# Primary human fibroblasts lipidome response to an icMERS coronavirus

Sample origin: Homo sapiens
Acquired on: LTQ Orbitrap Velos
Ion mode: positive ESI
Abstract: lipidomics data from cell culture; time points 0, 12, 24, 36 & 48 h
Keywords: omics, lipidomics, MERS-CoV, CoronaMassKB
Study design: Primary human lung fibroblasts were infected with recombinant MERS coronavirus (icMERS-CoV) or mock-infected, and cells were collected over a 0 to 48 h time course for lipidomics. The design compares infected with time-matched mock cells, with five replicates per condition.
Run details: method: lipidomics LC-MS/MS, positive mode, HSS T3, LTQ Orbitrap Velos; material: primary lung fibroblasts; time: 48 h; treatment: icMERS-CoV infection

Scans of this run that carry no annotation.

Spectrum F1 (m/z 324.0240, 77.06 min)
222.9768|30
264.0031|42
264.9871|100
282.0102|1

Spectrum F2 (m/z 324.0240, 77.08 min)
179.0791|8
180.1302|6
208.2133|5
224.2441|4
261.2380|10
263.1123|7
264.0716|100
265.0484|58
266.0524|29
267.2555|4
288.3122|7
305.2502|36
306.3636|54
307.3164|11

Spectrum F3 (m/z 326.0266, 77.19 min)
182.1214|4
183.0990|3
212.0989|3
263.2481|3
265.9306|100
267.0671|39
268.0855|5
284.2068|3
290.2934|5
291.2552|3
298.3460|3
307.3127|7
308.2873|27
309.1694|8

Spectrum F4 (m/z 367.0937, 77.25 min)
255.1732|4
280.1439|5
293.2790|5
307.0258|15
308.0063|12
309.0182|100
310.0670|3
321.2369|4
324.9484|8
331.2152|10
340.0540|24
348.3628|6
349.3087|44
350.2827|10

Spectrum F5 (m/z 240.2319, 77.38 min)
141.0315|7
155.1483|19
166.1034|8
169.1496|15
179.0556|13
180.1000|52
181.0958|100
182.0627|50
194.1900|6
197.0569|7
198.1505|12
199.1431|8
222.1931|32
223.1052|20

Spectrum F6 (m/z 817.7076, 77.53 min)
184.0272|100
185.0123|21
186.0010|5
448.5502|1
676.8403|2
757.7756|2
758.7803|3
799.8574|26
800.7793|2

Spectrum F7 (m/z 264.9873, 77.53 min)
132.1384|2
133.1416|2
181.0234|1
205.9737|1
206.9757|1
207.0034|2
207.9759|3
221.9931|11
222.9771|100
223.9783|72
224.9790|37
241.9874|1
247.9721|2
264.9869|46

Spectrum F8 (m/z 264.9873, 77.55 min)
123.0604|11
133.0747|100
136.9180|9
149.0459|10
163.1077|12
177.0342|9
181.0056|13
205.0501|19
207.0403|7
219.2208|19
221.1715|7
222.0980|11
229.1233|15
247.2362|92

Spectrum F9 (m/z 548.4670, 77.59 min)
305.2276|11
371.2991|10
418.2977|12
435.4407|11
475.4477|95
487.7273|9
488.6740|34
489.4044|29
490.3710|17
513.4686|11
517.2551|10
530.3082|73
531.4700|100
540.1204|30

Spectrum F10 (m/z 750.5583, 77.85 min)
110.8853|2
124.9995|6
184.0733|100
185.0766|23
186.0779|7
211.7973|2
272.0116|3
286.3021|3
316.9737|3
342.2401|2
380.7682|2
479.2534|2
513.6065|2
641.7341|3

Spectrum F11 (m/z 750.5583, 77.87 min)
184.0707|100
185.2377|27
186.1136|12
361.3270|12
364.3732|81
387.4354|33
390.4007|58
607.7143|14
626.8401|87
690.8208|13
692.6343|13
707.7217|26
732.8089|82
733.8076|24

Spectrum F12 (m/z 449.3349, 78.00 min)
85.1077|21
141.1511|67
142.1822|51
289.1393|53
290.2498|50
291.2017|84
307.2601|17
308.3084|17
309.3028|17
389.2875|56
390.3981|19
391.2758|39
431.5234|100
432.3928|29

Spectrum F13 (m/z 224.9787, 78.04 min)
141.0831|6
161.1237|5
165.0721|6
168.1732|13
169.1360|6
179.0087|100
181.1173|5
182.0659|9
183.1076|16
183.9423|13
189.2295|10
196.1532|7
197.2034|10
207.1369|67

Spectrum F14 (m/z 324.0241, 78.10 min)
178.0623|5
179.0941|10
180.0393|13
182.1737|6
222.1470|5
263.9269|100
264.9684|72
266.0682|21
278.2992|16
282.2042|10
296.2993|7
305.2206|32
306.2763|59
307.2639|14

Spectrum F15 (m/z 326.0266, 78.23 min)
123.1421|3
154.1064|3
209.1105|2
263.2069|3
265.1297|5
266.0020|100
267.0034|47
268.0398|2
269.1637|3
280.2470|3
284.1343|5
307.2632|7
308.2522|19
309.2836|11

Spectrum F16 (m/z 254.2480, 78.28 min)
86.0612|63
100.1285|99
137.1632|18
164.1129|26
169.1374|38
179.0693|28
195.1292|39
196.1280|19
208.1872|48
212.1263|35
218.1658|28
219.1506|28
236.1655|100
237.1398|88

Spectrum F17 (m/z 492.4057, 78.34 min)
270.3332|6
352.0791|3
362.2689|4
388.3250|3
394.2630|3
416.3417|5
432.3073|6
433.2580|9
434.3025|12
435.2249|4
447.3199|100
457.1931|8
474.3997|35
475.3106|25

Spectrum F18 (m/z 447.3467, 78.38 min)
85.0167|23
98.9925|17
141.0278|82
148.9243|6
289.0824|100
307.1620|33
429.2267|3
430.4471|1
431.2030|2

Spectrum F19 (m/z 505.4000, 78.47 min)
235.1407|10
325.1822|8
373.4057|7
379.3197|14
398.9961|7
417.3280|7
430.1916|12
445.2467|39
446.3969|10
447.2703|16
461.4038|9
486.7126|9
487.5229|100
488.4070|27

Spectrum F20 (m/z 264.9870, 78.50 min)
133.1414|1
181.0238|2
205.9747|1
206.9739|1
207.0031|4
221.9928|8
222.9769|100
223.9781|63
224.9789|26
247.9716|3
264.9868|71

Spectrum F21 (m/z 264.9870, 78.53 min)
123.1305|11
132.0911|69
133.1136|77
134.0334|20
163.1691|15
177.2134|9
179.1483|9
181.0611|31
206.1049|12
207.0676|19
209.0892|10
223.1933|15
229.2469|9
247.2792|100

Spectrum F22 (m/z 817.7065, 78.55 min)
184.0241|100
185.0051|22
186.0467|6
561.7039|1
757.7098|2
758.7875|3
759.8685|1
781.8206|1
799.8843|24
800.7486|3

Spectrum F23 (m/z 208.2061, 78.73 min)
207.1817|2
207.1976|2
207.9763|22
208.0738|1
208.0990|2
208.1201|1
208.1356|2
208.1696|45
208.2058|100
208.2373|1
208.2455|1
208.2554|1
208.2639|1

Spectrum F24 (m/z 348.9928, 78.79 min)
179.0547|18
195.2303|20
233.1888|13
263.2121|13
277.3481|22
288.1465|25
289.2548|46
291.2404|38
303.2580|19
307.0931|22
317.3472|15
319.1245|25
331.2349|100
332.1638|53

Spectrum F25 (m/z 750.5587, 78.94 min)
184.0524|66
185.1365|30
186.0279|22
361.3950|28
364.2690|83
387.3760|58
390.2877|87
507.6616|15
626.7956|62
627.7495|32
665.9655|14
690.6997|22
692.3314|24
732.7355|100

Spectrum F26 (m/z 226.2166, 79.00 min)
86.0496|90
100.0926|29
123.0902|13
138.1777|11
141.1804|37
155.2037|19
166.0947|100
167.1104|22
168.0760|13
180.1547|26
181.0607|14
184.9900|18
208.0990|72
209.1144|21

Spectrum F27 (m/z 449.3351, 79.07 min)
85.1130|21
99.1067|20
141.0714|39
142.0890|39
149.0933|14
289.0166|25
290.1903|56
291.2733|52
308.2881|14
309.3170|30
389.3410|32
391.2444|32
405.1905|13
431.4667|100

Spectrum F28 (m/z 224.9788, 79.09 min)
124.0614|5
154.2038|4
166.0785|4
168.1233|11
169.0537|6
179.0085|100
182.0402|11
183.1292|16
183.9919|23
189.2052|12
190.1384|4
197.1214|10
207.2250|70
208.1221|9

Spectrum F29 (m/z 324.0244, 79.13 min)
222.9768|18
264.0032|45
264.9872|100

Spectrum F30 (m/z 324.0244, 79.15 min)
121.0326|5
178.0590|8
179.1530|10
180.0980|19
212.2643|7
223.1539|5
224.2482|6
229.2061|5
238.7681|5
264.0694|100
265.0388|95
266.2438|27
278.2916|14
306.2773|73

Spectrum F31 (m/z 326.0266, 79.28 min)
181.0782|4
220.1643|3
226.1856|3
241.1337|3
265.1819|4
266.0536|100
267.0756|28
268.1884|8
269.2054|5
282.1945|4
283.2495|4
284.2324|3
308.3229|26
309.2488|13

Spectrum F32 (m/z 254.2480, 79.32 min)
86.0866|32
126.1202|11
164.1576|20
166.1484|24
168.2061|72
169.1958|21
177.0221|12
183.1452|16
194.2083|35
195.1934|38
212.1954|15
220.2792|13
226.1740|16
236.2789|100

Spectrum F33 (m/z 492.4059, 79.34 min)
224.0196|5
270.3112|4
389.2734|3
404.3123|3
407.3210|5
432.4423|12
433.4565|11
434.3005|10
435.2283|4
436.9132|5
447.3551|100
448.2668|12
474.4857|25
475.5307|23

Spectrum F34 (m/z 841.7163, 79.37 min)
184.0252|100
184.9533|2
478.4548|2
585.7079|2
654.1808|4
717.7997|2
756.8160|16
781.8497|8
782.8542|25
783.7966|4
794.8693|4
812.8453|2
823.9731|35
832.4720|3

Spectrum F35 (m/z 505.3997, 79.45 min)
275.2900|7
417.3632|14
420.2233|7
428.3971|7
429.3627|9
441.6631|11
445.3938|18
447.3269|36
464.3076|9
469.5694|14
487.5212|100
488.5589|32
496.9042|32
497.5684|18

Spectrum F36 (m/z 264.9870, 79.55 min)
133.1415|1
181.0242|1
205.9720|1
207.0033|4
207.9767|1
221.9928|9
222.9768|100
223.9781|67
224.9788|25
247.9726|3
264.9867|72

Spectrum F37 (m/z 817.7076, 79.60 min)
183.9836|100
185.0723|15
186.0587|7
676.7463|2
693.8034|1
757.6995|1
758.7504|2
759.5809|1
775.6334|2
799.7716|23
800.7281|4

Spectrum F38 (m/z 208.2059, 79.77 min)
207.1815|2
207.1973|3
207.9763|20
208.0968|2
208.1354|2
208.1697|45
208.2059|100
208.2265|1
208.2374|1
208.2456|1
208.2552|1
208.2643|1

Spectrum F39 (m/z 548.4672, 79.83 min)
305.1466|14
418.2830|9
462.9519|9
474.3294|12
475.5464|100
476.5447|8
488.5309|15
489.2660|35
490.4406|24
512.3558|9
529.8879|16
530.6381|59
531.5665|63
540.0537|36

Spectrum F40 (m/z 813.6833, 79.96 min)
184.0688|100
529.3029|2
571.5736|2
606.9642|1
630.6783|2
671.9701|2
728.7307|2
742.0485|1
753.6952|4
754.7601|10
755.7805|4
778.6780|2
795.8134|23
796.9705|3

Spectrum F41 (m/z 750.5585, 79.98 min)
184.0714|100
185.0776|17
361.3696|17
364.3141|94
386.3765|12
387.4389|31
390.3702|84
609.5627|17
626.7219|81
663.6104|13
690.6556|20
707.6172|16
732.8236|92
733.7475|13

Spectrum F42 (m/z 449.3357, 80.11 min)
85.0739|29
141.1458|70
142.1239|47
289.2820|20
290.2693|65
291.2902|72
309.2658|28
389.3213|44
390.3277|24
391.2559|53
392.1746|13
413.4424|13
431.4250|100
432.4531|31

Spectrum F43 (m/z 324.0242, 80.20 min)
179.0381|17
180.1523|11
207.1487|5
239.0278|9
252.1442|5
264.0914|87
265.0384|100
266.1044|27
268.2779|6
288.2855|7
296.2708|13
305.3554|24
306.2520|77
307.1837|20

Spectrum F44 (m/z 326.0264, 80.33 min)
222.9935|3
223.9780|5
224.9787|34
248.9737|1
265.0045|1
266.0053|40
266.9892|100
284.9997|1

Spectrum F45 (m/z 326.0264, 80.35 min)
159.1376|3
175.0251|3
182.9306|3
251.1101|3
252.2255|4
265.0254|5
266.0225|100
267.0418|53
268.1122|4
290.2861|3
291.3419|3
307.3595|13
308.2699|24
309.2734|8

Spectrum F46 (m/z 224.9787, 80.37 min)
111.0883|5
123.1453|7
138.0409|8
154.0855|11
165.0126|22
167.0744|8
168.2017|22
178.9621|100
183.1098|25
184.0472|33
189.2181|9
197.0999|6
207.1866|76
208.0833|9

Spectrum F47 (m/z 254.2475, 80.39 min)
86.0910|25
100.0618|52
151.0810|15
155.1206|41
164.1475|18
168.1430|56
180.1479|14
194.1085|29
195.2051|30
196.1278|26
208.1641|41
212.1083|34
236.1245|100
237.1610|37

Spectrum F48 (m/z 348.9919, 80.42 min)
192.0766|62
288.9836|100

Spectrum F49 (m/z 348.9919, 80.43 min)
193.0840|12
225.0563|13
237.0795|16
247.1261|21
261.1463|23
264.0021|23
275.2836|13
291.0925|23
293.2950|11
306.1293|16
308.8844|14
331.3367|100
332.2878|14
340.2309|23

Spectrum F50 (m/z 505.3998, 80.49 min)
179.0817|9
340.2762|9
406.4357|8
417.4607|11
427.8360|8
432.4614|15
443.4438|19
445.3087|54
446.3696|29
447.3742|21
473.9456|11
487.5473|100
488.4454|46
497.0722|45

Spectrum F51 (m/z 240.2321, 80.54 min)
100.1343|39
153.1833|11
154.1860|19
155.1993|17
164.2151|12
166.1782|8
180.0340|56
181.0669|100
181.9783|91
194.1276|9
198.0609|21
207.2181|14
222.2344|65
223.2539|27

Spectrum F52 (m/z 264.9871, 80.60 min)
181.0246|1
207.0028|3
221.9928|8
222.9768|100
223.9781|65
224.9788|25
247.9717|2
264.9868|74

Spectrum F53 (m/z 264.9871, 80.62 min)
132.0478|68
133.0236|55
134.1078|24
137.0518|14
149.1225|22
181.0076|30
191.0902|22
204.9635|20
209.0723|15
221.0632|22
222.1058|17
223.0745|29
237.1195|16
247.1617|100

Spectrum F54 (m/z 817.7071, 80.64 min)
166.0132|1
184.0076|100
185.0439|19
186.0967|10
521.2742|1
533.5644|1
632.6147|2
686.5503|2
758.7336|4
759.8087|2
771.9802|1
781.6978|1
799.7238|27
800.7400|4

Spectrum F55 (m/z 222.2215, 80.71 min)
106.9043|1
119.9195|1
120.0110|1
138.0220|1
161.9284|1
162.0577|1
162.9252|5
164.9577|6
180.0683|1
180.1754|1
204.1384|2
205.9727|1
222.2217|100

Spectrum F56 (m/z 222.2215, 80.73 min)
98.0860|6
152.0886|5
163.0110|48
177.1674|14
178.0460|3
180.1775|70
181.1039|9
182.0175|20
185.1498|6
186.1858|7
187.2207|9
204.2337|100
205.0142|44
207.2663|22

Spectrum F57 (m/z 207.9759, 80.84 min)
206.9755|3
207.1479|1
207.1824|4
207.1981|3
207.9764|23
208.0987|2
208.1208|1
208.1356|2
208.1697|44
208.2060|100
208.2364|1
208.2464|1
208.2544|1
208.2644|1

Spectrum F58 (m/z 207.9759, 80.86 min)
80.9786|10
148.0394|10
149.0309|12
152.1262|7
165.1655|22
166.2013|67
166.9643|62
180.1207|100
190.2146|89
191.0925|6
192.1430|12

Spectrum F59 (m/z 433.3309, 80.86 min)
96.9896|4
98.9839|100
113.0054|4
135.1134|5
147.0910|4
149.0235|55
178.0340|4
204.8270|4
208.9529|23
210.9496|33
276.9263|5
300.7379|5
307.8839|4
325.1688|4

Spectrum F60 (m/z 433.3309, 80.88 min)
85.0395|44
127.1054|39
141.1214|61
149.0452|28
275.1655|78
289.1230|100
293.2567|23
307.2567|35
319.0670|22
320.9942|87
323.0107|69
373.2354|24
415.4738|65
416.3698|48

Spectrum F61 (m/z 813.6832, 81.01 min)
183.9962|100
319.2584|2
628.7299|2
630.8547|2
689.8809|4
690.7227|2
728.5685|2
753.7984|4
754.7305|10
755.7098|4
756.8292|2
771.6716|2
795.8327|32
796.6986|5

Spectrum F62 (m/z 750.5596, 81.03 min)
183.9843|100
185.0132|17
186.0257|9
364.3917|80
390.3257|44
415.3416|9
446.2489|10
493.7837|17
609.6393|23
626.7112|59
690.5096|25
691.8146|12
707.5598|15
732.7257|63

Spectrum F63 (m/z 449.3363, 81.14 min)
85.1058|43
141.0182|92
142.0804|84
143.1453|31
289.2205|16
290.2156|94
291.1745|87
308.2704|22
309.1743|42
389.3708|68
391.1943|38
413.3391|20
431.3922|100
432.2994|30

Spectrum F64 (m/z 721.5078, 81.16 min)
183.9793|100
397.2784|9
458.4360|8
491.6750|9
595.4031|8
597.6110|20
633.5309|8
661.6421|50
662.5397|10
663.5538|15
703.6098|72
704.5356|22
705.6911|15
712.8897|11

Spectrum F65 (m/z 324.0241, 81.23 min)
179.0265|2
222.9767|18
264.0030|43
264.9870|100

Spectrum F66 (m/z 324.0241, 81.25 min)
164.0468|7
179.0539|13
180.1305|17
217.9846|7
238.2501|7
263.1100|14
264.1191|100
265.0228|99
266.0624|36
282.3417|11
295.2737|8
305.3519|36
306.2897|79
307.3032|16

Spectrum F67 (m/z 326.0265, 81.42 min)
181.0252|5
200.0576|2
223.1116|3
226.2663|2
251.0858|3
253.2706|2
265.2113|3
266.0422|100
267.1061|42
268.0622|8
283.9140|3
307.2994|15
308.2986|26
309.2955|7

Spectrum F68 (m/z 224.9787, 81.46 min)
105.0003|7
123.1635|8
147.0199|5
165.1355|20
166.1432|4
167.1234|4
179.0692|100
183.1768|29
183.9868|35
189.1928|13
192.2149|6
197.1094|17
207.1935|91
208.2451|5

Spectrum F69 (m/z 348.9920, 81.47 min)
105.0094|42
133.1553|37
150.1296|44
171.1293|41
179.0278|47
227.7886|49
259.8665|37
288.9830|100
300.7525|43
323.9642|41

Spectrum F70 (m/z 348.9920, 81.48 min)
123.0935|7
179.0485|10
187.1506|7
211.2382|11
243.2727|12
249.2670|11
275.2946|10
289.1906|27
291.2693|14
306.1746|9
307.2379|15
326.7583|14
331.3075|100
332.3395|12

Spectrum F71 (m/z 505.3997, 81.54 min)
311.2502|12
375.2139|8
387.3597|8
417.3959|12
420.0420|15
445.1274|30
446.0800|9
447.2820|33
461.2903|11
469.4944|16
487.4743|100
488.4476|20
496.6992|30
497.5249|8

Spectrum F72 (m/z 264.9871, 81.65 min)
181.0238|1
205.9720|1
207.0033|4
221.9929|8
222.9768|100
223.9781|67
224.9789|28
247.9719|3
264.9868|73

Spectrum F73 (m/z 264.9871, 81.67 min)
123.0785|19
132.0130|33
133.1181|56
134.0724|14
163.2039|11
177.1349|11
181.1242|17
205.1705|8
206.1759|19
207.0135|13
209.0796|10
222.1373|10
247.2108|100
249.2063|8

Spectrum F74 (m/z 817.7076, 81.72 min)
183.9988|100
185.0258|21
186.0614|5
631.8564|1
686.5670|1
693.8065|1
732.7708|1
757.6802|4
758.7310|4
759.8943|3
787.8537|2
799.7480|28
800.5811|3
801.6077|1

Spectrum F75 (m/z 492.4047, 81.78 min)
270.2857|6
331.2534|6
404.3282|14
432.3056|20
433.3097|7
434.3613|19
445.2462|9
446.9132|29
450.1543|10
471.0746|8
474.5157|100
475.4348|48
483.7440|10
484.4137|7

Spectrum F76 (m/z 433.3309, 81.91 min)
98.9839|100
106.9237|4
123.1152|4
149.0233|53
205.0488|5
208.9531|30
209.9589|4
210.9503|31
220.2590|6
233.1068|4
300.1681|4
357.9344|5
379.3817|4

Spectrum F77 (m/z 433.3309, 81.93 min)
85.0844|46
99.0976|17
141.1032|85
149.0141|18
275.2088|99
289.2804|100
293.2526|27
307.3139|23
321.0080|73
322.9868|75
373.3623|37
375.2346|30
415.4399|56
416.4035|38

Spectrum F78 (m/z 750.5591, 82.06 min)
183.9903|91
185.0215|32
364.2937|60
387.3870|42
390.3085|100
609.6699|23
626.6646|80
665.8920|35
690.5662|32
691.4052|41
692.1977|15
732.6164|62
733.5968|15
742.1614|12

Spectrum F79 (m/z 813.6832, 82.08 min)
184.0174|100
185.0233|2
651.2691|2
689.7740|5
728.8760|3
739.9163|2
753.7861|3
754.7517|8
755.7099|8
756.6223|2
771.7495|2
795.8809|27
796.6997|3
804.9822|2

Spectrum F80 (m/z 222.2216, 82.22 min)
138.0217|1
161.9278|1
162.0571|1
162.9249|4
164.9578|6
180.0685|2
204.1385|2
205.9745|1
222.2215|100

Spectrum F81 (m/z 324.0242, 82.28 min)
179.0270|1
222.9769|19
264.0033|44
264.9874|100

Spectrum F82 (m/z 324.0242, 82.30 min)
179.1113|11
180.0759|7
210.1428|8
237.1949|6
263.2494|6
264.0431|100
265.0688|76
266.0054|24
277.2884|9
281.2562|9
282.3291|23
305.2675|19
306.3246|44
307.2797|22

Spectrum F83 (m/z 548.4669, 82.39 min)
306.2411|15
418.4944|12
454.5487|10
474.7151|10
475.4855|100
488.4767|21
489.3828|38
490.3701|16
491.2525|11
507.1647|12
512.5656|16
530.6533|48
531.5840|63
539.9852|29

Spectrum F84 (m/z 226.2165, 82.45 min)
86.0620|82
100.0812|29
141.0633|20
150.1204|10
153.1544|11
155.1961|14
156.1548|12
166.1617|100
179.9742|16
184.9454|22
193.1645|9
208.2212|69
209.1682|42
226.2182|20

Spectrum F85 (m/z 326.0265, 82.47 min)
180.0522|4
224.2494|3
239.2359|4
251.1270|4
265.2646|6
266.0439|100
267.0875|53
268.1828|3
269.1115|3
280.2649|3
283.1864|6
290.3214|4
308.3193|18
309.2667|17

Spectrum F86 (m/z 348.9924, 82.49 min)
109.1001|77
137.9997|100
205.9637|80
290.6841|73
291.2266|69
343.1812|65

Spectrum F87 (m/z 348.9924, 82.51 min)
95.0554|27
151.0848|40
179.0739|64
191.0186|30
233.1777|57
261.1356|45
289.1676|31
303.3557|27
306.0066|33
307.2017|100
327.1875|53
330.3579|35
332.2957|42
347.3750|31

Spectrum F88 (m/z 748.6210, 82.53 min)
184.0048|100
185.0244|3
255.2386|2
364.3544|11
385.3484|5
565.7047|2
606.9159|2
607.7055|5
615.6370|2
624.8404|2
625.7917|2
688.8054|3
730.6975|11
731.7197|2

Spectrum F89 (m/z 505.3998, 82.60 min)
276.8848|12
281.1628|10
423.2384|14
428.2546|11
429.4056|12
445.3585|40
446.4007|14
447.4456|32
459.4888|11
461.4596|9
477.7021|11
487.4359|100
488.3810|41
497.1691|41

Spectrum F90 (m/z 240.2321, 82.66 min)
72.0104|8
100.0918|28
150.1988|8
154.1270|10
155.1124|16
164.1799|8
169.1186|16
180.0633|56
181.1379|100
181.9788|61
183.0478|8
198.1807|8
222.2042|27
223.2378|19

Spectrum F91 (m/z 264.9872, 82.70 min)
132.1382|1
207.0026|3
207.9747|1
221.9929|7
222.9768|100
223.9781|67
224.9789|27
247.9730|3
264.9868|74
